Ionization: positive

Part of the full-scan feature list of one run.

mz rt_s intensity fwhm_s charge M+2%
849.760 200 6.6e3 4 - -
714.896 200 5.7e3 3 - -
939.517 200 5.2e3 3 - -
664.872 200 5.2e3 6 - -
659.827 200 5.2e3 4 - -
772.692 200 5.1e3 3 - -
944.180 200 4.7e3 4 - -
725.173 200 4.7e3 6 - -
713.946 200 4.4e3 4 - -
943.962 200 3.9e3 2 - -
651.437 200 3.8e3 2 - -
952.409 200 3.8e3 3 - -
848.164 200 3.5e3 4 - -
771.148 200 3.3e3 4 - -
942.289 200 3.1e3 3 - -
857.468 201 6.8e3 2 - -
604.622 201 4.2e3 4 - -
952.973 201 2.8e3 4 - -
598.354 201 1.3e4 3 1 -
693.642 201 4.2e3 3 - -
715.508 201 3.7e3 3 - -
858.606 201 3.2e3 1 - -
858.410 201 3.0e3 3 - -
846.572 201 5.0e3 3 - -
952.740 201 4.4e3 4 - -
858.207 201 2.8e3 2 - -
750.462 201 1.6e4 3 1 -
240.150 201 1.3e4 3 1 -
772.439 201 6.5e3 2 - -
940.523 201 4.0e3 6 - -
592.366 201 3.6e3 3 - -
738.144 201 3.4e3 3 2 -
797.637 201 2.8e3 3 - -
724.987 202 5.8e3 3 - -
536.281 202 5.0e3 1 2 -
839.456 202 3.6e3 6 - -
725.317 202 3.4e3 3 - -
940.294 202 1.2e4 6 - -
942.636 202 2.7e3 2 - -
942.392 202 2.4e4 2 2 -
